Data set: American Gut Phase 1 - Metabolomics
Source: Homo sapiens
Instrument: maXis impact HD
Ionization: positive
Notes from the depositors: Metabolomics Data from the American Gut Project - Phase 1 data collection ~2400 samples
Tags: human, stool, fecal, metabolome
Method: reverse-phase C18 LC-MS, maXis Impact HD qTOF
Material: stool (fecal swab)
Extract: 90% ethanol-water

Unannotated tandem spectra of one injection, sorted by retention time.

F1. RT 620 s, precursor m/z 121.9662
m/z (Th)|INTENSITY
121.965|100
83.063|2
81.045|2

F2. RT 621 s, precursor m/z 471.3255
m/z (Th)|INTENSITY
471.326|100
140.068|19
468.422|15
268.994|11
469.346|11
404.958|10
109.103|9
196.979|9
122.021|9
203.030|9
174.947|8
428.989|8
431.336|7
467.535|7
468.469|7
209.147|7
272.231|6
324.323|6
183.972|6
353.255|6
394.292|5
469.285|5

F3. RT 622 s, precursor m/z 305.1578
m/z (Th)|INTENSITY
305.154|100
212.240|13
168.038|13
303.139|11
190.020|8
257.966|6
303.302|6
147.010|5
151.010|5
87.975|4
213.234|4
147.080|4
177.013|4
265.050|4

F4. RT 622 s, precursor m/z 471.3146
m/z (Th)|INTENSITY
469.343|100
469.429|71
469.244|59
305.305|55
425.295|47
80.949|45
232.107|45
324.959|45
468.261|45
421.215|40
133.984|38
338.087|38
102.088|36
345.231|36
426.336|36
227.983|35
455.297|35
270.977|33
333.132|33
407.029|33
408.334|33
468.548|33
468.412|29

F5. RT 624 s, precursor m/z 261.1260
m/z (Th)|INTENSITY
261.127|100
259.113|5
203.150|5

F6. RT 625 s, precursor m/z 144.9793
m/z (Th)|INTENSITY
121.965|100
144.980|31
131.960|10
122.971|2

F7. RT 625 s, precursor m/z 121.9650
m/z (Th)|INTENSITY
121.965|100
98.946|4

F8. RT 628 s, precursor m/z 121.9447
m/z (Th)|INTENSITY
121.965|100
122.092|5
122.072|4
122.180|4

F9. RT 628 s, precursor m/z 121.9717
m/z (Th)|INTENSITY
119.550|100
